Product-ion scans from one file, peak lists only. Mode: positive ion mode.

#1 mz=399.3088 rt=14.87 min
105.054 9
121.068 4
121.104 5
142.940 6
231.084 5
357.151 4
357.214 5
399.306 59
399.310 24
399.313 100

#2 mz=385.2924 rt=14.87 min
317.209 22
325.275 32
343.229 22
344.228 23
385.291 15
385.294 38
385.297 100

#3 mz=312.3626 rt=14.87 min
312.322 3
312.361 15
312.364 100
312.367 80
312.370 22

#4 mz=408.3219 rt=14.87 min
95.087 14
98.061 9
108.082 10
198.151 11
198.153 26
198.160 18
211.180 14
408.319 47
408.322 78
408.325 100

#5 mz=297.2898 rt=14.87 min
97.102 29
111.116 27
170.193 28
297.287 48
297.293 100

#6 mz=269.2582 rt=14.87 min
100.112 10
102.130 13
103.132 9
114.131 21
186.226 100
269.258 19

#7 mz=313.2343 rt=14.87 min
141.064 4
254.204 3
257.114 4
313.236 30
313.239 100

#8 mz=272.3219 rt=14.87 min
102.128 13
103.132 11
158.122 11
185.209 9
187.224 23
187.226 28
187.228 30
187.230 10
272.321 73
272.323 100

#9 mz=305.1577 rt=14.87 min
126.979 5
215.091 7
221.041 5
305.159 80
305.161 100

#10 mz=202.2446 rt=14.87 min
116.144 78
117.147 89
202.247 100

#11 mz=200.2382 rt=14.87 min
116.144 4
116.146 10
200.238 70
200.241 100

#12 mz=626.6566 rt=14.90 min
626.647 27
626.651 38
626.655 41
626.659 100
626.663 29
626.667 79

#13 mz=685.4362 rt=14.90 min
411.351 3
513.121 2
537.495 3
589.403 1
673.235 5
683.628 2
685.435 100

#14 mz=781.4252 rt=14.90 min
112.052 14
169.088 11
183.104 12
225.122 8
644.358 10
781.419 43
781.423 22
781.427 100
781.432 58
781.436 49

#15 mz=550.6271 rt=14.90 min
550.628 27
550.631 100
550.635 38
550.639 20
550.683 5
550.743 1
551.080 4

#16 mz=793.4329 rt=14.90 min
561.097 5
612.252 4
612.350 5
618.296 4
703.445 6
782.426 5
793.427 25
793.431 64
793.436 100
793.440 24

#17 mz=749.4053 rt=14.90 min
164.924 10
423.243 5
573.374 4
611.130 4
615.180 6
688.347 9
747.394 10
747.459 7
749.400 38
749.413 100

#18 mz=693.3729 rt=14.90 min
98.034 23
141.045 21
142.064 22
155.072 29
156.072 35
164.081 20
693.368 24
693.372 100
693.377 98
693.381 23

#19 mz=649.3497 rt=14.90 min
98.034 20
112.051 18
127.037 38
156.080 40
186.092 22
581.367 18
649.346 50
649.350 49
649.354 100
649.358 20

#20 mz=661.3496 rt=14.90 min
155.069 56
199.097 54
533.370 51
577.266 80
593.173 100
598.256 58
659.253 60
659.294 51
659.322 60
659.354 72

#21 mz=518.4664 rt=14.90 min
98.062 7
198.151 6
198.155 13
211.180 13
211.187 7
445.309 8
518.472 100

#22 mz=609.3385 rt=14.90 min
608.344 1
609.342 100

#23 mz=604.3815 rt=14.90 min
121.068 32
177.127 46
177.132 67
178.130 27
207.103 61
263.168 100
475.234 17
476.241 26
531.296 25
532.298 16

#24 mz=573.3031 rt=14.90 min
127.039 20
142.064 22
156.070 24
218.032 14
408.322 14
461.218 17
573.298 18
573.302 49
573.306 42
573.309 100

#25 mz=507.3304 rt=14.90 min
142.061 12
155.070 12
393.260 22
453.062 25
475.365 20
507.324 29
507.331 100
507.335 29

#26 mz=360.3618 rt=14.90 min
144.081 3
240.273 6
360.360 17
360.366 100

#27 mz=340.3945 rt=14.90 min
340.156 8
340.358 5
340.393 16
340.395 100
340.398 19
340.404 17
340.407 13

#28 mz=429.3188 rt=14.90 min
343.218 22
344.231 11
371.188 8
371.255 11
387.257 8
429.315 96
429.318 31
429.322 100
429.325 20

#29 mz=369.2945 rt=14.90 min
110.100 22
133.091 13
133.092 14
144.085 16
196.176 19
270.319 17
301.216 30
367.371 11
369.297 35
369.300 100

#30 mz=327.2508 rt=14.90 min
221.229 4
327.248 18
327.250 28
327.253 100

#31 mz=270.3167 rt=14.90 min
186.222 1
186.224 2
186.226 1
270.317 34
270.319 100

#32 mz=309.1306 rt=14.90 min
166.068 9
194.083 8
223.061 6
241.045 8
309.130 73
309.133 100

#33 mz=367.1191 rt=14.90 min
128.047 16
159.029 19
170.001 15
296.963 15
367.117 77
367.120 29
367.123 100

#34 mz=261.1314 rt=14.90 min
260.121 5
260.123 3
260.794 2
261.131 79
261.133 100
261.136 46

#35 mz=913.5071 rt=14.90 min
133.087 42
464.959 27
763.569 30
854.352 44
863.545 29
913.499 58
913.504 46
913.509 41
913.514 100
913.518 56

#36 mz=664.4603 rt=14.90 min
647.438 52
648.428 63
662.462 100

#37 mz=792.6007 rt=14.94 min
95.090 8
116.108 12
118.124 13
118.126 15
130.096 4
130.161 100
130.163 34
131.165 13
707.576 8
792.604 9

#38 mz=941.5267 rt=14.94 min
133.089 21
158.965 15
807.039 6
939.463 9
939.575 13
941.518 47
941.528 100

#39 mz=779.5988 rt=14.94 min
100.115 8
101.074 7
102.092 7
102.130 25
104.107 7
116.108 24
118.090 8
118.124 100
119.128 8
779.604 50

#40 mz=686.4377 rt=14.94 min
97.101 12
155.149 9
229.149 8
230.253 8
339.256 8
495.432 9
496.463 10
686.437 27
686.441 100
686.445 21

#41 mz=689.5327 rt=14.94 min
169.125 24
200.236 18
687.439 29
687.443 18
687.451 46
689.525 39
689.529 26
689.533 100
689.537 88
689.541 41

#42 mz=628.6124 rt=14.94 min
321.331 2
559.522 2
626.607 5
628.618 100

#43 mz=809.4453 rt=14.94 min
701.255 9
709.212 8
782.050 12
805.491 9
807.447 10
807.510 8
809.433 34
809.442 43
809.447 100
809.451 72

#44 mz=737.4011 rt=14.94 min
105.069 18
615.596 19
629.383 20
662.356 18
719.297 17
727.462 21
737.396 100
737.401 36
737.405 84
737.409 51

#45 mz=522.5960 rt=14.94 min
522.593 57
522.597 86
522.600 100
522.604 45
522.611 21
522.629 13

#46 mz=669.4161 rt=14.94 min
101.060 63
173.118 27
173.121 15
173.123 24
199.095 12
245.180 11
669.411 29
669.415 41
669.419 100
669.423 80

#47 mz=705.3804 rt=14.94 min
105.070 15
105.072 13
519.451 2
568.228 11
703.357 10
705.370 14
705.375 44
705.379 100
705.387 35

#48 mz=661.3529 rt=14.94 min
101.060 32
149.063 24
199.093 32
243.946 24
525.324 29
555.206 5
560.218 7
625.306 5
659.306 27
661.348 100

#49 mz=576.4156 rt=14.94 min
147.084 25
165.092 33
443.147 23
447.265 28
477.114 25
507.100 20
529.352 22
559.391 57
576.409 100
576.420 64

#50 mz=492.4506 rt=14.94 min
394.305 36
425.131 5
492.447 13
492.450 31
492.454 100
492.457 20

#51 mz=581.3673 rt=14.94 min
145.103 19
201.107 11
565.316 14
579.360 7
581.359 32
581.370 100

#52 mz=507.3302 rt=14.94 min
371.182 19
393.176 14
507.328 73
507.331 28
507.335 100

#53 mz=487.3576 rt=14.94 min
132.057 13
200.230 15
277.219 10
277.222 13
321.244 11
359.215 16
471.336 12
487.358 31
487.361 100
487.365 73

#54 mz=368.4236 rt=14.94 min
97.076 4
368.423 22
368.426 100
368.429 29

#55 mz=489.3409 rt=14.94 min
137.095 4
317.105 3
487.347 1
489.345 100

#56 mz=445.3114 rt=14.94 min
311.134 4
385.217 2
397.219 6
399.155 8
403.022 11
443.310 2
445.306 19
445.316 100

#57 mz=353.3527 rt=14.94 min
352.362 10
353.348 53
353.351 47
353.354 100
353.357 65
353.362 19

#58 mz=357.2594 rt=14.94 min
290.100 4
326.148 3
357.262 100
357.265 55

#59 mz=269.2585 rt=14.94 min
100.117 9
102.127 5
102.128 12
102.130 16
114.130 6
170.193 11
184.206 11
186.222 37
186.224 100
226.254 6

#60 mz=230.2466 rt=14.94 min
212.238 15
212.240 17
230.248 100

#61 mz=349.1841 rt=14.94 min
148.966 4
170.092 4
172.035 6
196.980 4
241.988 3
262.865 3
305.125 4
329.972 5
349.183 58
349.186 100

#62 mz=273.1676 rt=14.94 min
104.052 7
273.166 75
273.169 100
273.172 21

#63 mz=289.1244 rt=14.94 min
97.027 14
177.071 9
249.040 10
289.124 31
289.126 100

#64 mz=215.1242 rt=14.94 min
197.093 23
215.125 19
215.128 100

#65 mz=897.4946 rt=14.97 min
133.087 18
210.141 16
225.127 22
447.025 19
864.548 16
892.525 16
893.507 17
897.489 83
897.498 99
897.508 100

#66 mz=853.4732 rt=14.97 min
171.064 13
200.109 5
324.905 14
415.094 16
713.338 10
851.458 13
851.504 6
853.465 37
853.479 100

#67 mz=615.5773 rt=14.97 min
180.173 9
517.570 17
613.567 8
615.580 100

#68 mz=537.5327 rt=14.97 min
201.246 9
281.296 31
281.302 19
282.278 17
282.299 9
282.305 9
299.304 20
299.310 21
301.816 7
537.535 100

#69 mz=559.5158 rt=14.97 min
371.167 2
520.453 2
553.189 2
559.518 100
559.522 59

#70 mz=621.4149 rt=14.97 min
133.087 8
165.092 15
178.138 12
280.229 9
321.249 11
415.274 9
560.146 8
619.452 23
621.412 23
621.424 100

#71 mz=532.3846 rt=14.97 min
118.082 20
121.068 20
147.080 20
165.092 19
177.115 20
267.277 26
280.166 36
403.238 34
515.354 48
532.385 100

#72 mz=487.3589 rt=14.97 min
121.068 17
133.087 12
183.146 3
353.113 13
359.209 15
471.336 6
472.348 21
485.392 15
487.361 100
487.365 36

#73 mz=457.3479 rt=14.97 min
172.010 20
315.183 14
320.236 12
399.250 11
411.258 14
441.326 15
457.351 100

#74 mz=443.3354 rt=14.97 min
101.093 10
101.096 16
299.165 9
315.186 14
399.253 10
400.258 9
443.330 28
443.334 100
443.337 90
443.340 33

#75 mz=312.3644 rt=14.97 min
312.331 7
312.358 42
312.361 36
312.364 100
312.367 26
312.370 38

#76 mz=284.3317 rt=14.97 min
284.211 1
284.219 1
284.297 8
284.331 53
284.334 100
284.337 57
284.339 23

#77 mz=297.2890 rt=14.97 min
100.114 28
111.119 35
126.093 22
130.163 35
184.209 26
186.222 25
186.224 33
186.226 47
280.264 15
297.290 100

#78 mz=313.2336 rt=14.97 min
119.088 7
135.017 6
165.979 8
195.082 5
245.118 6
269.115 8
313.233 26
313.236 100

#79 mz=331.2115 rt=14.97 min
107.062 9
191.070 11
206.099 6
246.039 7
275.053 11
331.207 29
331.210 100
331.216 18

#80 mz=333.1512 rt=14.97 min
112.899 6
132.989 7
158.967 5
178.970 5
196.980 7
287.109 5
287.149 6
333.148 18
333.151 54
333.154 100

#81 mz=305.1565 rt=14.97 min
141.051 8
170.965 7
171.068 6
238.042 6
241.008 8
249.037 11
305.153 15
305.156 13
305.159 100

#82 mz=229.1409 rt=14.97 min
229.034 1
229.142 100
229.144 67
229.147 37
229.149 13

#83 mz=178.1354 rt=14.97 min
109.010 12
109.086 9
110.082 9
118.068 9
121.078 21
134.073 8
135.094 14
178.134 26
178.136 100
178.138 44

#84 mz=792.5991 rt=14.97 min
118.124 4
128.144 4
130.161 100
131.163 4
792.608 5

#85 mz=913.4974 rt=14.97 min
108.080 43
229.140 36
481.015 36
733.437 39
893.630 33
908.553 39
913.485 49
913.495 47
913.504 98
913.509 100

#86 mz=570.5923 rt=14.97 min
154.159 9
240.270 6
568.574 9
568.627 4
570.600 100

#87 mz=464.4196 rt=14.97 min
184.136 22
198.146 11
284.265 15
402.347 20
447.406 16
447.412 13
449.393 7
464.417 41
464.421 100
464.424 25

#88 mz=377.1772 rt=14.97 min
98.922 14
98.939 11
242.987 8
315.065 15
377.180 24
377.183 100

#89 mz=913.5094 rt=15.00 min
238.217 17
691.443 17
703.546 15
724.230 3
776.364 4
845.470 19
911.480 17
911.628 16
913.509 100

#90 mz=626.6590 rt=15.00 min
626.639 13
626.659 23
626.663 100
626.667 20
626.671 16

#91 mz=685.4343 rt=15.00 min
109.067 3
685.431 25
685.435 47
685.439 100
685.443 32

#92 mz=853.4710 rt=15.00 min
154.996 7
603.591 5
633.374 10
646.080 8
762.255 12
789.457 7
839.868 15
851.449 9
853.479 100

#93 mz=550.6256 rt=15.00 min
549.623 6
550.624 22
550.628 39
550.631 100
550.635 53
550.639 15
550.668 3
550.694 4
550.728 2

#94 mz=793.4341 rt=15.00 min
156.084 15
175.037 11
605.250 7
723.490 8
748.358 8
791.354 7
793.431 22
793.436 100
793.440 55
793.445 44

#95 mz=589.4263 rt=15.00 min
365.236 23
437.322 24
447.252 21
453.167 20
453.170 19
467.337 24
589.422 36
589.426 25
589.430 55
589.434 100

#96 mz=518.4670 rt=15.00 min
99.090 5
109.103 9
198.149 7
211.182 9
211.187 12
211.208 9
212.187 9
518.465 24
518.469 71
518.472 100

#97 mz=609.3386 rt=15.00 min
609.319 1
609.342 100
609.370 1
609.374 1

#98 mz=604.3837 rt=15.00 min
121.066 44
163.078 57
177.129 100
177.132 56
263.168 50
263.170 52
531.296 49
604.383 66
604.387 71
604.391 83

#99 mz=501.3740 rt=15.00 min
96.920 30
102.124 54
102.127 51
102.128 31
102.132 63
228.977 25
415.277 20
501.376 70
501.380 100

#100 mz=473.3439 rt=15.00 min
405.128 14
473.348 100

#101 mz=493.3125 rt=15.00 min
113.055 7
142.061 7
142.064 7
155.070 15
201.107 7
357.166 8
385.149 9
493.310 16
493.313 100
493.317 34

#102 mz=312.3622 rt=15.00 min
312.328 5
312.336 4
312.358 14
312.364 100
312.367 76
312.370 20

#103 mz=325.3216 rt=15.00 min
157.136 7
309.294 8
325.318 16
325.324 100

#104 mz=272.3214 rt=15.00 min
102.130 8
103.134 8
186.224 11
187.228 15
272.323 100

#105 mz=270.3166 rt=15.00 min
186.224 2
186.226 1
270.317 42
270.319 100

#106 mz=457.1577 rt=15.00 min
100.920 22
135.003 19
226.954 20
252.968 34
252.970 27
254.945 21
285.935 18
457.151 42
457.155 100
457.158 36

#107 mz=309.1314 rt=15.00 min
149.011 14
223.099 8
241.045 5
270.109 11
309.127 15
309.130 79
309.133 100
309.135 40

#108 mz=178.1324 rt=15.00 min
105.056 18
108.080 18
108.082 14
109.078 17
119.061 21
122.097 15
135.096 25
178.132 26
178.134 47
178.136 100

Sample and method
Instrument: timsTOF fleX
Run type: blank
Method: timsTOF fleX
Title: TIMSCONVERT Raw Data LC-TIMS-MS/MS MALDI-TIMS-qTOF-DD MAALDI-TIMS-qTOF-IMS
